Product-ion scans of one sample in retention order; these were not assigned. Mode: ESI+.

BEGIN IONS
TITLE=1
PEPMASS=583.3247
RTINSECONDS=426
421.282 50
397.346 36
342.344 36
342.302 35
341.308 320
317.066 70
303.968 33
267.274 49
241.110 32
228.977 50
207.007 44
185.084 46
185.031 34
184.075 308
184.044 51
157.019 81
156.017 45
155.010 999
154.985 113
109.101 36
105.112 42
105.066 38
104.104 63
101.035 34
98.984 222
95.086 53
END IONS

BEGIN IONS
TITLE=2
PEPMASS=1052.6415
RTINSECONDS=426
1045.612 11
802.397 11
608.460 11
601.265 10
598.381 33
583.315 25
538.163 11
524.371 14
496.339 15
480.346 16
455.293 14
454.318 72
453.312 286
452.315 999
438.299 13
434.303 55
421.265 18
409.274 55
378.276 17
371.962 14
342.306 35
341.304 116
298.311 25
280.304 15
216.057 18
166.083 11
155.008 34
104.102 12
END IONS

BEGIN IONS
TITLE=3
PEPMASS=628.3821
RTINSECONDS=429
592.353 66
574.360 61
546.346 69
545.344 131
544.343 559
526.325 52
466.334 39
312.328 30
306.072 45
294.319 48
288.067 34
277.062 42
276.064 439
221.046 46
220.039 571
206.103 232
202.026 65
189.096 114
188.092 999
170.081 114
152.072 489
140.071 175
134.059 79
124.074 60
123.064 32
122.060 536
107.071 29
106.064 82
END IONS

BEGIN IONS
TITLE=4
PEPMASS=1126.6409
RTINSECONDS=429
583.328 19
529.329 11
528.317 42
527.321 209
526.317 999
526.205 12
524.334 14
522.356 16
510.304 13
509.307 32
508.307 230
508.231 12
496.345 22
439.276 13
423.288 10
422.279 38
421.276 125
354.302 43
343.314 11
342.309 124
341.307 485
341.241 12
260.051 41
242.045 13
106.050 62
END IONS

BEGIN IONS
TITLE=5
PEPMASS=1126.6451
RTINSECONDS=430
598.422 13
528.326 87
528.266 13
527.318 281
527.267 29
527.219 12
526.314 999
526.223 16
524.333 17
510.306 10
509.306 44
508.303 318
423.269 16
422.272 49
421.276 145
354.305 46
343.311 22
342.309 143
341.305 628
260.057 17
260.031 13
173.020 13
155.011 28
106.050 165
104.107 19
88.039 37
END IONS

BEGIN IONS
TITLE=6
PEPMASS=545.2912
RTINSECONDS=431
535.253 40
534.251 81
530.343 35
526.305 24
495.238 69
485.263 37
478.239 41
477.219 83
462.267 30
461.260 215
460.216 22
459.203 27
443.253 35
417.233 26
365.296 30
354.303 25
342.313 29
341.304 244
260.050 65
237.920 22
220.100 25
207.997 84
185.081 34
184.073 999
173.014 31
109.098 35
106.053 49
104.106 333
END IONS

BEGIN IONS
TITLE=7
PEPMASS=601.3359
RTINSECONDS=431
599.396 28
598.403 26
598.358 19
343.307 23
342.308 227
341.306 972
335.073 31
317.065 31
314.162 16
313.155 84
267.266 34
258.113 30
249.260 15
186.080 22
185.075 109
184.074 999
184.031 18
181.024 19
173.025 46
163.062 27
155.009 200
125.002 36
123.113 15
109.105 19
105.111 16
104.106 194
98.984 82
95.089 41
END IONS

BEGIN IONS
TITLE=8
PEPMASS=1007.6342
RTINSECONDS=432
527.320 16
526.316 58
522.361 17
508.302 26
484.334 36
483.329 211
482.325 999
481.347 18
480.347 43
466.327 14
465.319 44
464.314 169
464.262 10
421.274 37
343.310 13
342.310 81
341.306 324
310.315 16
216.060 15
END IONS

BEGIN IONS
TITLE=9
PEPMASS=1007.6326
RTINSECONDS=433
527.321 16
526.316 60
524.373 15
523.357 14
522.361 18
508.303 17
484.335 39
483.330 251
482.325 999
465.319 43
464.314 173
421.273 45
342.310 80
341.306 300
310.312 18
216.062 16
106.051 11
END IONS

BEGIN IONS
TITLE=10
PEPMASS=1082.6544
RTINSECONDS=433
600.354 26
598.396 37
510.357 10
484.334 38
483.329 221
482.326 999
481.063 11
480.342 12
465.317 32
464.312 155
421.283 19
378.123 12
342.309 40
342.240 22
341.307 196
313.155 52
310.319 18
216.063 29
142.025 14
END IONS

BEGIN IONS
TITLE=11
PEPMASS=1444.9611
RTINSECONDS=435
1444.965 101
965.646 145
964.637 480
963.638 999
963.510 47
527.265 49
524.335 46
494.352 48
484.327 150
483.328 222
482.325 934
480.340 132
END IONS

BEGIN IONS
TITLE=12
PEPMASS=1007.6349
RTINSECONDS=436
1004.733 16
1003.719 14
527.317 16
526.375 57
526.317 47
525.377 315
524.373 999
524.260 23
524.209 12
522.353 14
506.360 34
484.331 39
483.333 273
483.258 13
482.325 942
481.350 40
480.348 156
465.320 53
464.315 158
422.279 13
421.272 50
342.308 78
341.306 326
310.308 13
216.066 25
186.080 12
185.077 29
184.074 646
END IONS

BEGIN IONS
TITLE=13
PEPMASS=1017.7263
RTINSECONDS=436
1017.723 201
627.482 30
548.348 19
546.349 33
536.367 20
526.382 26
525.379 231
524.374 730
523.348 19
506.360 18
497.365 83
496.344 419
495.362 194
494.364 999
494.298 53
487.283 24
482.329 33
464.324 21
185.079 67
184.075 771
104.108 76
98.983 18
END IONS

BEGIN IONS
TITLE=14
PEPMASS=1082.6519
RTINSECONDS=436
584.360 39
546.363 49
526.308 39
524.369 93
497.354 41
495.337 40
484.321 80
483.329 278
483.219 55
482.327 999
482.270 55
481.337 43
480.349 156
465.322 39
464.367 39
464.315 116
421.276 77
367.320 44
342.307 111
341.306 372
184.073 102
104.110 57
END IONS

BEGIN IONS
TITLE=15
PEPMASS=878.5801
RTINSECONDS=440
528.323 24
527.321 73
527.222 10
526.315 365
510.300 13
509.313 42
508.309 179
508.259 14
423.276 11
422.282 65
421.273 342
421.205 15
355.307 34
354.297 62
354.253 17
343.311 42
342.309 221
342.210 12
341.307 999
341.219 11
267.269 38
260.053 86
242.042 35
214.047 14
173.022 46
155.011 120
106.050 150
88.040 61
END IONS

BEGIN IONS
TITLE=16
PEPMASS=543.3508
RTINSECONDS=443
543.345 49
524.409 11
524.365 15
514.831 14
513.807 18
507.377 19
506.362 88
506.298 40
503.251 11
495.239 10
488.290 83
487.284 999
477.229 11
447.214 11
443.254 13
342.326 11
341.308 93
314.072 11
240.102 44
184.074 15
146.981 79
146.957 12
105.111 25
104.108 679
86.098 82
END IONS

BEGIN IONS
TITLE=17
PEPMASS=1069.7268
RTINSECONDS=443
1069.721 288
1068.222 15
1067.215 15
1066.714 21
654.499 12
653.469 21
627.475 20
551.401 23
551.359 14
550.395 200
548.362 79
547.364 285
547.288 17
546.358 999
546.259 23
539.398 22
538.397 40
525.377 59
524.377 340
507.373 12
506.365 14
488.291 47
487.286 96
468.348 18
198.092 12
184.074 182
104.108 460
86.094 11
END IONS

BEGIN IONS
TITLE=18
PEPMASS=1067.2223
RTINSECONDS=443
600.410 81
547.352 377
546.355 999
546.281 71
538.401 115
526.381 172
525.382 359
524.376 990
468.352 66
105.107 84
104.105 293
END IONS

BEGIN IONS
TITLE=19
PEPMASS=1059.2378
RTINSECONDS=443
1050.734 54
1049.763 97
1048.744 235
1047.742 371
1047.665 37
628.480 54
627.483 39
548.373 38
547.359 148
546.362 275
526.371 37
525.376 405
524.374 999
104.111 72
END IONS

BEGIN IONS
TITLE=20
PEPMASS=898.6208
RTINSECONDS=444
548.363 52
547.362 299
546.356 999
488.288 40
487.284 185
104.107 102
END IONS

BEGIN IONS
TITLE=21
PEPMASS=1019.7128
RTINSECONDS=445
1019.719 324
628.473 27
554.366 28
550.397 83
546.363 53
526.365 70
525.380 278
524.376 999
524.250 44
520.249 34
506.384 44
497.352 281
496.342 696
496.258 45
494.380 44
490.326 29
480.321 35
466.329 97
367.325 43
243.212 31
185.056 27
184.073 236
116.071 32
104.107 155
END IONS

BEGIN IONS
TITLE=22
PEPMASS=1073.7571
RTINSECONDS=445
1073.759 99
1069.689 59
717.458 58
608.464 91
606.440 53
551.400 101
550.395 358
546.361 234
538.399 53
525.380 111
525.304 45
524.375 999
468.355 52
466.325 53
184.077 63
159.092 49
105.126 71
104.108 193
END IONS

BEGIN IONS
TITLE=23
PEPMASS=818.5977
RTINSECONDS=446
520.257 12
518.337 12
468.320 39
467.328 317
467.260 35
467.227 15
466.326 999
450.338 19
449.310 16
449.251 12
448.317 171
423.281 48
392.289 48
392.223 20
325.322 16
314.331 32
313.330 47
312.327 255
295.318 85
295.264 15
294.315 365
219.801 12
198.055 56
184.075 40
155.010 95
142.029 35
104.111 16
98.983 23
END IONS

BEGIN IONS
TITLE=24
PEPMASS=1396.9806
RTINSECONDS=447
1396.999 37
934.655 26
933.665 123
932.662 485
931.658 771
931.453 15
716.605 14
524.361 17
468.337 52
467.335 270
466.333 999
END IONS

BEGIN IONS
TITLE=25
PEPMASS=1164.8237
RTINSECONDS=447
933.641 20
932.659 53
931.654 152
600.386 14
524.375 29
524.329 15
496.374 13
469.340 19
468.336 43
467.333 288
466.331 999
466.249 17
END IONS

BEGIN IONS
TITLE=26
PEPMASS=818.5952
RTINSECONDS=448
600.419 37
518.323 125
468.336 85
467.339 394
467.288 55
466.334 999
448.318 245
423.296 70
392.291 57
352.184 47
313.343 46
312.327 192
295.323 66
294.321 293
199.061 67
184.073 204
155.013 148
152.074 36
142.025 105
123.105 38
104.104 76
END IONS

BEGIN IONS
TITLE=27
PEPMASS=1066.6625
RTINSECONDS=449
624.369 48
602.418 52
601.409 316
600.408 888
600.347 83
583.326 47
572.364 49
550.394 64
546.357 62
525.374 53
524.385 63
520.351 67
518.336 59
469.348 45
468.336 56
467.333 257
466.333 999
449.331 56
423.264 42
392.294 71
312.329 83
198.063 44
190.127 75
184.071 94
142.026 51
105.109 61
104.107 245
84.023 52
END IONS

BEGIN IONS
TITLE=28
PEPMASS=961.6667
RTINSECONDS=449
778.437 46
623.393 38
572.373 45
560.358 40
556.830 40
550.393 99
547.352 55
546.359 62
534.368 43
525.379 128
524.375 356
522.350 63
520.345 46
497.348 300
496.342 999
496.283 63
488.328 50
483.344 48
480.358 38
478.324 95
438.299 51
361.386 42
184.076 228
157.133 44
104.109 128
104.095 64
END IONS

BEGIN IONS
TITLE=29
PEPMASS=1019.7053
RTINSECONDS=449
1019.690 26
600.404 17
582.418 18
573.364 16
572.380 20
554.405 18
553.409 27
552.393 133
551.392 618
550.389 999
550.279 27
546.358 23
533.376 25
532.374 34
525.360 26
524.373 173
497.331 45
496.342 160
478.328 15
466.335 63
438.296 17
387.183 20
341.306 15
294.290 15
204.083 22
184.073 117
184.025 15
104.108 144
END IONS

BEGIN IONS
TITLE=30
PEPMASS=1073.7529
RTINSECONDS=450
1073.755 346
1071.789 12
1071.734 21
654.535 13
653.482 27
628.487 14
627.476 38
573.386 12
572.364 27
564.391 14
552.398 40
551.392 292
551.292 16
550.388 999
538.398 12
532.379 20
526.387 30
526.358 18
525.377 192
524.374 561
523.363 19
522.355 52
466.331 14
184.073 73
155.014 10
104.106 88
END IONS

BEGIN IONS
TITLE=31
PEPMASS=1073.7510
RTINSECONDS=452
1073.760 294
628.470 30
573.354 23
572.370 38
553.408 28
552.385 48
551.392 241
551.329 25
550.389 999
550.287 36
548.383 27
547.353 27
546.309 23
538.376 27
533.402 24
526.384 34
525.379 162
524.372 662
524.257 31
522.355 24
520.355 30
480.357 27
466.321 47
413.204 32
368.228 23
184.074 180
104.107 209
104.091 36
END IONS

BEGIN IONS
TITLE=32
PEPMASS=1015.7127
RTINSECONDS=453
686.248 51
622.034 61
590.286 52
553.423 55
552.404 106
551.390 497
550.388 999
550.281 50
549.305 59
548.371 75
546.295 106
525.372 170
524.373 452
496.343 254
492.350 68
492.320 75
482.373 61
419.267 60
341.311 79
184.071 205
159.076 53
104.108 396
END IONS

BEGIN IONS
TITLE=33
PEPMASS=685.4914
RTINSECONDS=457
412.291 67
411.292 70
391.185 72
389.178 144
388.195 97
387.182 378
386.189 116
385.187 959
384.199 138
383.186 347
382.191 184
357.226 167
354.258 439
353.255 643
352.252 559
351.249 456
329.269 271
327.168 92
326.160 74
313.266 67
312.262 200
311.254 523
255.229 175
238.224 117
237.221 999
220.213 69
219.210 350
135.116 82
END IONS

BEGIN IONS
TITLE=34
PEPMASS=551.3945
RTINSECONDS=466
551.393 102
548.365 37
532.380 52
374.254 80
367.324 72
337.206 86
295.294 27
185.070 34
184.073 999
175.141 26
167.021 76
131.002 63
112.124 29
105.114 30
104.107 219
81.063 26
END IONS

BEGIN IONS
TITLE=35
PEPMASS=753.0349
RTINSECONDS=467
403.270 12
402.268 145
401.265 999
378.269 40
377.264 203
375.247 11
287.236 11
END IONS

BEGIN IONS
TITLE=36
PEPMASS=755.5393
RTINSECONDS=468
403.267 21
402.268 220
401.264 999
379.269 12
379.215 11
378.272 56
377.266 162
347.127 10
184.072 62
163.153 12
109.096 12
END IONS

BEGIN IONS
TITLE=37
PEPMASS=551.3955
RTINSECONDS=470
548.371 52
396.762 48
393.228 126
375.250 88
374.755 214
374.256 542
369.336 112
368.331 53
338.261 59
337.273 126
337.200 408
337.139 86
319.189 66
263.239 129
263.165 48
258.109 50
245.217 48
243.139 98
206.126 48
197.123 49
197.088 62
189.164 66
184.073 999
149.011 70
130.088 113
123.116 67
104.109 259
95.087 49
END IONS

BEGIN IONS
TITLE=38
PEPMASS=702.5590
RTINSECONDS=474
378.271 110
377.264 499
377.175 10
351.247 47
350.289 31
349.289 191
349.225 28
348.285 999
347.252 27
347.167 14
345.260 13
304.259 13
300.155 11
192.102 12
185.075 34
184.072 395
184.041 22
152.067 11
END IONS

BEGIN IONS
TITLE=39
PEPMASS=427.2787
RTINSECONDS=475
427.273 41
337.202 42
313.269 31
265.246 28
263.236 27
255.157 28
185.123 33
181.156 28
169.154 31
163.134 31
157.122 27
153.132 26
145.101 60
144.100 153
130.979 28
123.117 30
121.104 28
120.075 33
112.999 41
111.105 29
109.100 36
105.067 26
97.095 28
95.080 26
93.068 29
86.030 48
85.027 999
81.068 62
END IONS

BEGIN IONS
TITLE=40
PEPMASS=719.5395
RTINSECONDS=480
717.409 19
489.247 21
436.205 19
380.276 19
379.267 43
378.270 183
377.263 999
366.265 111
365.262 281
364.304 19
364.250 27
315.191 22
307.265 19
300.287 23
285.182 20
282.277 31
245.227 26
200.103 22
185.068 37
184.070 646
166.121 20
149.018 25
105.061 23
86.098 21
END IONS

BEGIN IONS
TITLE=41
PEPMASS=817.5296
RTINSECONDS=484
487.273 81
461.257 103
440.187 30
437.329 33
437.190 31
434.270 79
433.269 168
411.281 131
410.284 77
409.262 155
409.222 31
395.142 36
313.274 39
299.290 34
297.279 128
239.231 73
233.057 42
221.224 35
187.040 61
186.080 32
185.075 75
184.072 551
169.024 999
125.002 39
121.098 31
113.132 42
113.000 193
76.048 45
END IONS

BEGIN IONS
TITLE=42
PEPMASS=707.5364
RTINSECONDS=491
379.325 13
379.277 85
378.267 221
377.262 999
375.247 13
354.262 24
353.265 231
337.267 11
184.070 24
104.098 10
END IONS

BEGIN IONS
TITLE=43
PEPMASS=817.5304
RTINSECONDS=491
507.206 21
489.273 27
488.305 30
487.277 149
482.276 26
466.323 21
431.232 78
415.112 20
412.292 51
411.283 189
410.276 62
409.268 161
375.171 59
299.292 115
297.275 80
296.918 20
279.263 34
222.228 26
187.034 22
185.082 42
184.071 538
170.019 33
169.025 999
151.012 27
125.130 44
123.116 37
112.999 195
97.100 49
END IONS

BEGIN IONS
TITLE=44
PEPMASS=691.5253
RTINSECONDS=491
691.521 478
645.444 35
481.274 27
479.237 45
463.244 32
461.236 35
435.286 52
407.198 35
406.212 54
405.213 93
388.203 29
387.203 64
364.289 27
363.287 70
359.249 26
313.268 238
245.029 32
243.018 48
241.024 47
240.235 29
239.235 160
239.008 33
233.025 31
185.077 69
184.073 999
166.984 30
109.099 31
85.101 26
END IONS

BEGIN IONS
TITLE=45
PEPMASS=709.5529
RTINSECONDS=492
381.284 39
380.283 152
379.278 812
378.268 79
377.260 266
355.267 33
354.267 224
353.263 999
END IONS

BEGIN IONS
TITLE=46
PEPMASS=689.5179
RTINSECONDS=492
481.239 34
479.237 52
413.301 112
407.200 28
387.204 56
363.256 31
362.173 30
361.160 54
359.241 78
359.168 58
358.275 39
357.267 34
356.272 248
355.269 576
354.266 478
353.261 280
339.285 39
333.239 31
331.281 79
314.281 41
313.272 249
265.255 52
240.235 30
239.233 241
185.078 53
184.071 999
155.108 31
97.098 30
END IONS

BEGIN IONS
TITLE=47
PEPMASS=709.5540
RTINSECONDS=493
381.287 22
380.283 191
379.279 760
377.262 27
355.268 30
354.267 207
353.263 999
END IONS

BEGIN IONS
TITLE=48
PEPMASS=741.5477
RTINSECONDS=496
600.507 27
439.318 81
417.206 30
415.214 77
414.215 28
413.214 112
412.217 25
411.273 25
411.219 63
387.268 28
386.255 125
385.763 108
385.262 415
385.195 28
384.256 61
384.186 28
382.288 250
381.285 723
380.282 999
379.279 675
357.300 44
339.284 113
306.275 41
299.295 24
265.251 114
253.137 46
247.244 31
184.078 42
END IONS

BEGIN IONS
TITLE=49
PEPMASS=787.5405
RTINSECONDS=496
603.540 11
434.260 62
433.266 398
432.253 180
431.250 876
430.297 29
429.294 42
399.234 19
339.285 21
337.267 23
191.005 37
186.076 16
185.075 41
184.071 999
166.085 28
134.982 21
124.999 15
END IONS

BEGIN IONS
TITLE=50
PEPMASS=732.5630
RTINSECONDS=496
380.283 129
379.279 999
378.267 23
377.264 114
357.297 12
184.071 17
END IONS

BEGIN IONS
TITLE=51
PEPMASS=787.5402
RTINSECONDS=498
605.552 24
603.522 25
435.272 26
434.265 87
433.266 391
432.304 23
432.251 171
431.305 53
431.251 709
430.299 211
429.295 555
429.194 12
379.283 25
377.265 14
339.287 11
337.270 15
191.004 14
185.070 45
184.072 999
169.022 11
134.976 11
124.995 10
END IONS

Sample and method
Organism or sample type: Mus musculus
Mass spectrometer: maXis
This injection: extract: methanol-water (7:3); health: healthy; treatment: gavage of phenylalanocholic, leucocholic and tyrosocholic acid mix; method: C18 reverse phase, ESI positive, maXis Impact HD; material: stomach; background: antibiotic treated (ampicillin, vancomycin, neomycin, metronidazole)
Project: Antibiotic Mice All Tissue
Tags: Antibiotics, Bile Acids, Mice tissue
Repository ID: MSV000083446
